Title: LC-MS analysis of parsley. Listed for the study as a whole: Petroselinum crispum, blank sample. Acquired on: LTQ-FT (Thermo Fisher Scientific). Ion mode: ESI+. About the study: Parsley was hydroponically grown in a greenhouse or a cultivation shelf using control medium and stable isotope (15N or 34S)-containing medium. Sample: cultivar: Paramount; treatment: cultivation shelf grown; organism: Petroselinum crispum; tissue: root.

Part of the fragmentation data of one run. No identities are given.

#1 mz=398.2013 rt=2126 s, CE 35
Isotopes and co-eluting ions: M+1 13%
150.0046;5  201.0745;12  219.1141;21  231.0362;7  258.1635;5  258.8682;23
277.0678;5  294.8505;100  352.1358;7  363.1160;6  379.2708;9  380.3593;20
381.2649;5  388.8405;6

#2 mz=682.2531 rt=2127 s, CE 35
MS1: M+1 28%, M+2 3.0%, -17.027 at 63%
202.9806;25  325.2172;17  340.8236;82  342.3514;12  486.9719;14  501.5779;26
502.2432;32  503.1017;35  504.0129;16  521.1642;92  653.7495;12  664.6735;100
665.8561;32  666.9329;12

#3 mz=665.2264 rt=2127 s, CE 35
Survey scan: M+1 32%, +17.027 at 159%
408.0595;33  476.4561;33  544.3742;36  577.8649;80  580.1594;60  584.1345;90
590.9675;44  617.0005;32  622.4780;44  629.5092;77  630.3312;45  633.9236;46
647.7110;100  648.9985;31

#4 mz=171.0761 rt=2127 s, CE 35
71.9624;5  89.0191;40  96.9720;3  98.9374;3  109.0534;3  111.0164;3
112.9262;3  125.1406;5  126.0868;4  129.9439;100  135.1274;3  143.0551;7
153.0468;24  154.0826;8

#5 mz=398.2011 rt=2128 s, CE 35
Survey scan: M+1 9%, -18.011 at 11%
114.9497;8  157.2068;2  183.0066;5  201.0657;19  218.9886;20  259.0499;15
276.9330;3  294.3375;14  294.9703;100  312.0751;5  312.7704;11  362.9579;11
380.3311;19  381.1726;3

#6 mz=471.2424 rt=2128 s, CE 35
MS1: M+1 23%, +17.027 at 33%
163.1396;11  177.1032;18  290.9868;12  305.1313;9  309.1805;26  338.2581;12
339.2598;19  379.1891;62  381.2330;11  409.3489;14  410.2780;22  427.1734;90
435.2383;20  453.3624;100

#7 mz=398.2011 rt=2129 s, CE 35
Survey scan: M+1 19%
114.9633;7  182.9824;7  189.0839;5  200.9179;23  219.0363;27  230.9043;7
240.9531;5  259.0903;22  265.9174;5  295.0343;100  312.6594;14  379.1844;7
380.3068;21  389.0537;4

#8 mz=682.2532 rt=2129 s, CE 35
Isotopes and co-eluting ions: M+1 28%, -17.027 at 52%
341.1068;37  341.8878;43  342.8037;50  429.1312;39  487.2958;23  504.6515;23
507.2087;36  521.2873;100  522.4041;22  654.1539;27  664.6271;39  665.8298;75
666.5925;39  667.2133;23

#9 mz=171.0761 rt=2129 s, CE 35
71.9920;5  89.0209;39  93.0448;2  109.1403;7  113.0201;3  125.0882;3
125.9946;2  127.1426;2  129.9065;100  135.1259;5  143.0752;7  152.9754;27
154.0578;5  156.1477;3

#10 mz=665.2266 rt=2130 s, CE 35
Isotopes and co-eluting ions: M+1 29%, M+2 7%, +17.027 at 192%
392.2232;13  398.3071;12  444.0896;35  447.9725;10  450.1522;13  485.1832;10
536.7376;34  545.6980;14  550.1826;15  556.3423;18  607.8395;19  633.6569;14
648.0641;100  654.6016;29

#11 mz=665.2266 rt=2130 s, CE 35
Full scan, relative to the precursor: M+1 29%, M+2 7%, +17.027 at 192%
248.1745;27  445.3767;38  491.2521;68  504.4489;59  521.0643;36  533.2756;40
537.5067;44  582.4887;50  587.2816;38  607.2148;40  637.9774;53  647.0831;74
648.4565;100  649.2608;97

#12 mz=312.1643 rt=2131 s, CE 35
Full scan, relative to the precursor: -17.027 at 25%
162.8682;5  182.9902;3  294.8065;100

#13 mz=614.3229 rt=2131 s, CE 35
392.7299;42  451.4006;35  452.3392;65  471.2016;44  525.3406;35  549.3300;36
568.8396;100  569.5448;64  570.4161;24  577.2903;58  578.4152;26  595.7331;30
596.6406;86  605.0150;25

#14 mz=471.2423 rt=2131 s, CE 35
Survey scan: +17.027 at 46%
177.0300;16  305.0619;33  308.3857;13  309.1831;27  339.1073;18  378.3495;15
379.1690;52  399.4374;10  410.2338;20  427.2724;82  435.3595;36  452.4753;32
453.1653;100  454.5067;11

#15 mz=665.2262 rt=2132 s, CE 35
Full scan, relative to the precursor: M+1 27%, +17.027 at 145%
355.4279;21  361.9626;20  418.9778;31  488.6588;23  512.3187;38  520.3834;25
561.6141;23  585.9822;22  602.5278;29  621.8192;38  623.5531;38  630.8810;23
648.8558;100  649.5582;73

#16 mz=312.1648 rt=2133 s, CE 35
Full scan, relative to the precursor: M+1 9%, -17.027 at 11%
163.0000;7  183.0265;3  280.0853;2  293.8351;5  295.1036;100  302.8403;4

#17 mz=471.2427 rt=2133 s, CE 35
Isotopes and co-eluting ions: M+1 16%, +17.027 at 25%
177.0108;16  290.3083;11  305.1272;24  309.2130;23  339.1073;24  379.1515;70
385.0917;14  410.4085;17  427.4146;100  435.2358;20  452.3503;38  453.3219;92
454.2808;15  462.7039;16

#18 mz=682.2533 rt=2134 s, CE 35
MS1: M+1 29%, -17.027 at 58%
323.2410;22  325.1625;13  340.9801;25  390.3773;27  429.0748;48  489.2747;16
521.2504;100  522.2182;58  545.1617;17  598.4666;18  623.2285;18  657.2482;23
666.0139;84  666.9830;28

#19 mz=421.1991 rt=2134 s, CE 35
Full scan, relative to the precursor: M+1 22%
122.0234;5  135.1268;4  153.1188;4  171.0444;10  203.1822;3  217.1586;3
234.1537;4  251.1165;100  274.0908;8  292.1490;44  377.3046;2  402.4837;11
403.2529;29

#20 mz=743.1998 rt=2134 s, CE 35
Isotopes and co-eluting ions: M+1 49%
287.1890;100  419.1732;10  449.1707;52  460.3834;9  550.3804;9  581.1883;27
611.5223;10  634.9721;9  668.1871;8  706.4488;8  709.1867;8  717.5704;10
724.4263;34  725.5816;17

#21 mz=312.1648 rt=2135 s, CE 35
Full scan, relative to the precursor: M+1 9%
162.9554;6  183.1314;4  294.3076;29  294.9745;100

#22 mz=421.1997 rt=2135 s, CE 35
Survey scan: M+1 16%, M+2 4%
122.0222;6  135.0245;6  153.0343;6  171.1014;11  203.1452;3  217.1665;4
234.1251;4  251.0639;100  274.2237;9  275.1476;2  292.1048;56  377.2600;4
402.3854;4  403.2397;27

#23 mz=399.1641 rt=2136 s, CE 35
130.9288;21  160.9975;6  162.9936;66  201.0223;13  219.0531;15  220.1309;4
237.0294;100  258.9981;4  294.9164;15  296.0049;9  312.7642;3  380.4119;4
381.1587;5  390.3560;3

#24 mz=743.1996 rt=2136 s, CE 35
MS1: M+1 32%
287.0871;100  419.1625;25  449.1334;40  556.5057;6  581.1611;30  583.6412;5
602.5897;9  645.0469;6  655.5252;6  686.6043;5  692.4904;6  706.5118;17
724.4736;25  725.2692;22

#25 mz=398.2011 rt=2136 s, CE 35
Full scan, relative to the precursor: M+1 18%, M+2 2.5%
131.0298;28  161.1245;4  162.9815;76  174.9682;3  201.0372;12  205.1045;5
218.9695;12  220.0910;3  237.0381;100  259.8558;5  295.0255;8  296.0154;15
353.1561;3  381.3123;5

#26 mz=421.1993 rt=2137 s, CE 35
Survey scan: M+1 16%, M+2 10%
121.9754;7  135.1221;4  153.1281;5  171.1508;13  203.1365;3  217.0611;3
234.0830;3  251.0662;100  274.1890;8  275.0799;2  292.1156;48  377.0736;4
402.2253;5  403.2416;23

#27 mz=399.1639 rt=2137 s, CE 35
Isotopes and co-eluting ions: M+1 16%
131.0163;24  148.0891;3  161.0632;5  163.1067;71  201.1279;16  205.1928;5
219.0263;19  220.0292;6  237.0502;100  258.7841;4  294.8870;16  296.0277;12
353.1720;6  381.2801;9

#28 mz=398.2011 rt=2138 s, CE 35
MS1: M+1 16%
131.0312;23  161.0276;5  162.9911;73  189.0387;6  201.0940;15  205.2163;5
219.0873;23  220.1360;5  237.0534;100  258.7125;6  294.9617;17  296.0447;11
380.4502;6  381.2788;9

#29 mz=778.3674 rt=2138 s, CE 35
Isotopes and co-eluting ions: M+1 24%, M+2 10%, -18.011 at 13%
365.1318;29  455.6981;38  526.5339;25  529.6823;32  587.6340;22  602.4293;26
668.3721;100  680.5521;68  731.7457;63  742.5740;74  748.5872;21  755.3608;41
759.7170;81  760.6046;56

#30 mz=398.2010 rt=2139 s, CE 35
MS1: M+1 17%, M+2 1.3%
130.9091;22  161.0112;6  163.0778;68  183.9777;3  201.0563;21  219.0492;16
220.1293;7  237.1440;100  258.7537;4  259.7593;4  294.9817;14  296.0338;14
353.2318;4  381.2372;9

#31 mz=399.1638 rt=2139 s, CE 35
131.0181;31  161.1310;7  163.0401;70  183.0780;4  189.1167;3  201.0724;15
218.9962;23  220.1374;8  237.0953;100  259.0018;6  260.0067;3  294.8758;25
295.9668;16  381.2559;7

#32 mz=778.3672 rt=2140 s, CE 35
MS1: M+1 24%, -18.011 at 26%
489.3817;20  512.2283;15  531.2399;24  587.5598;17  591.2950;28  648.8231;18
654.5529;26  708.1918;18  711.8885;48  726.8019;23  732.5563;44  755.1550;100
758.2150;58  760.3129;49

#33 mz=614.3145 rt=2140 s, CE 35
307.7276;12  341.1801;11  389.1047;12  393.4045;16  412.2822;10  435.8261;20
452.2332;12  466.5548;16  500.1348;13  514.3567;13  559.2432;16  569.5148;16
595.8327;100  596.4381;38

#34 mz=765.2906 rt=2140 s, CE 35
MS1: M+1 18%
380.3115;2  471.2750;5  542.4557;3  662.4612;56  680.3071;100  747.6286;3

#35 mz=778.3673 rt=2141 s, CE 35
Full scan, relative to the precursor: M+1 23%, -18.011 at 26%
526.4094;39  616.4658;58  617.1625;25  631.6622;47  646.4530;41  656.0807;27
669.6179;30  696.7867;27  702.5109;34  750.5671;25  755.9854;26  757.9251;55
764.1512;100  765.6298;32

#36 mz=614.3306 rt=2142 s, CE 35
429.3506;23  451.7281;30  452.3846;20  456.1974;21  485.2893;46  490.0895;20
524.3618;28  536.4750;27  570.5381;41  577.6605;26  595.6050;94  596.4813;100
601.9483;27  605.2980;35

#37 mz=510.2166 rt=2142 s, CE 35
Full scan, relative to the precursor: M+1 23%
171.0992;20  199.1046;23  242.1210;14  314.2867;19  364.0215;12  381.2461;13
448.2000;12  452.4493;13  460.6573;12  472.3610;14  473.8578;12  492.1531;100
493.0937;21  501.3874;49

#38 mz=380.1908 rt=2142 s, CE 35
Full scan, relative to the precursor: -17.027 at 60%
112.0671;8  124.9511;3  129.0321;20  200.9749;15  234.2039;5  277.8851;3
305.2239;100  306.3132;22  334.0704;4  344.2128;6  361.3247;22  362.2377;48
363.0385;14  370.9903;6

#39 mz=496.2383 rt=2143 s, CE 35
167.1050;11  177.0139;6  185.1038;17  232.0371;12  303.2688;12  320.2787;23
322.2790;95  346.3011;10  347.0841;7  410.7873;6  448.1738;11  452.3417;8
478.2855;100  487.6703;8

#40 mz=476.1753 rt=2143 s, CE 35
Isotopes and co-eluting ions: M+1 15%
147.0523;45  165.0626;61  189.0664;28  207.0577;28  261.0968;21  279.0406;100
297.0008;15  308.2961;14  309.0175;34  312.2007;15  326.1902;16  327.0009;28
344.1641;22  458.2681;33

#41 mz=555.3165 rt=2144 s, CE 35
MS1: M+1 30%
177.0506;4  234.2104;28  305.3235;100  537.4334;38

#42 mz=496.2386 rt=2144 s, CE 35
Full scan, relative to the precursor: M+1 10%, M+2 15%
167.1643;7  184.9990;22  232.2112;14  248.2231;10  305.2622;9  320.1269;13
322.3866;94  345.2328;7  347.1168;6  448.1181;14  459.0787;6  474.7038;5
478.3330;100  487.1189;14

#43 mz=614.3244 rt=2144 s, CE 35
318.1841;34  413.8986;36  436.2441;59  452.1650;47  454.4472;32  464.1567;32
507.6689;39  541.4048;33  550.2740;62  554.2374;28  564.5566;45  568.2444;28
595.6554;91  596.3575;100

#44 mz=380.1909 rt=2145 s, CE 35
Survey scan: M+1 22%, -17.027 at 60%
112.1116;5  129.0890;20  130.0966;3  200.8120;8  233.1939;4  234.1440;6
245.1223;2  305.2614;100  306.2750;17  332.0794;5  344.1559;3  361.3179;22
362.2715;25  362.9963;10

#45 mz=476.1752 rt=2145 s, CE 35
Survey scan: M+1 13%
147.0606;45  164.9748;56  189.1051;28  207.0967;26  243.1284;10  258.9937;11
260.9896;14  279.1001;100  297.0885;14  309.1392;27  312.1076;13  326.7023;45
344.1932;17  458.3587;26

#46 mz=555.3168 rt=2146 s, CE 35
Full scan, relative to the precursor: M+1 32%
177.0611;4  234.1223;28  305.2438;100  537.4250;33

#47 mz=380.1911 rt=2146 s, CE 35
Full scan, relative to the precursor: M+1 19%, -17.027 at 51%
112.0781;7  129.0260;24  130.0319;3  201.0047;4  233.0983;2  234.1557;5
277.9867;3  303.9880;2  305.2604;100  306.2670;20  331.9465;8  344.0064;4
361.3505;16  362.3514;31

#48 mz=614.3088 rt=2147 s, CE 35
415.4642;14  420.4579;20  424.5046;22  428.4307;15  485.0284;32  540.2415;16
544.2875;17  554.6459;27  570.8181;39  578.2270;29  584.4042;28  595.4123;18
596.4219;100  604.5524;33

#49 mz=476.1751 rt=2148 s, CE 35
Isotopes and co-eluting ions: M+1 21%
147.0151;46  165.0094;56  189.0426;22  206.9973;26  243.0621;11  261.1039;17
279.1364;100  294.9528;10  296.9073;12  309.0218;35  312.1821;15  326.8582;41
344.1114;21  458.2686;17

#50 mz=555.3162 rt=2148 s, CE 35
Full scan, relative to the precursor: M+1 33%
177.0109;3  234.1225;29  305.2115;100  537.4163;36

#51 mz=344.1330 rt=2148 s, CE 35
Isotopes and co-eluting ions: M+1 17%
146.9706;68  164.9931;100  180.0798;11  181.9663;9  308.8908;16  326.1935;5
327.1515;3

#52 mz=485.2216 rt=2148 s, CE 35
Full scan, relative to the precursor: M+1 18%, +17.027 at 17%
146.9192;11  152.0786;8  170.0394;11  305.0728;8  309.0375;10  321.1369;17
321.9553;17  324.2440;10  338.8585;32  339.9922;19  357.1630;26  450.3318;17
468.1855;100  476.8210;14

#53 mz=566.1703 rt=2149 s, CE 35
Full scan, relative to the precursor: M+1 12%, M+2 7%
215.0771;19  318.9218;39  333.1812;9  337.1848;49  351.1741;11  354.1825;10
355.0227;39  369.0551;15  423.0876;17  424.9529;11  494.9971;24  512.9702;53
529.5759;18  530.8258;100

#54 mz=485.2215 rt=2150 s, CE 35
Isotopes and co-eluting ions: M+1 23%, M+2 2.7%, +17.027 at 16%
144.9457;11  146.9441;69  162.8827;33  305.2715;15  308.1602;11  308.9995;40
320.3095;23  320.9589;76  322.1424;8  322.9747;15  338.1287;17  339.0409;100
466.4032;27  467.2957;25

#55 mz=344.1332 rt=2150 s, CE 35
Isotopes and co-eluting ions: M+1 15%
146.9943;65  165.0101;100  179.9668;10  181.9401;8  308.1306;2  309.0468;14
326.2274;3

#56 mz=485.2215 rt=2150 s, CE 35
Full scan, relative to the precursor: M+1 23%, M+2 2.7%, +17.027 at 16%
146.9794;18  265.2281;14  286.1747;14  305.1217;18  321.2624;38  322.2007;14
324.2078;14  338.9634;39  339.8829;22  357.1654;12  421.2549;13  432.3278;13
450.1628;26  468.3817;100

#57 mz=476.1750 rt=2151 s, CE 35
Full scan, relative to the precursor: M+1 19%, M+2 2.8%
147.0452;33  148.0564;18  165.0409;69  166.0343;22  189.0259;26  206.9699;28
279.0324;100  280.1130;66  309.0426;37  310.0785;25  312.1384;18  326.7326;53
327.8032;29  458.3112;17

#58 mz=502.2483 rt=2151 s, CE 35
305.2113;18  340.1227;21  348.2412;14  354.9935;16  370.2489;17  371.2753;16
386.8350;12  387.4624;11  427.2325;22  465.7112;27  466.4657;11  483.6882;37
484.4671;100  485.1293;15

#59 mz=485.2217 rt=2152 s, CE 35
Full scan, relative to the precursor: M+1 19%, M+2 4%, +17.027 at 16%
144.8797;12  146.9693;48  162.9409;21  303.0691;7  305.3214;17  307.6906;6
308.7946;29  321.1175;56  323.1422;5  338.8818;100  439.0825;5  455.1293;4
466.5196;20  467.3298;20

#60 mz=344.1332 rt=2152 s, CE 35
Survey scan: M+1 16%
146.9841;69  164.9645;100  180.0337;12  182.0762;8  308.3711;3  309.0004;14
326.3965;2
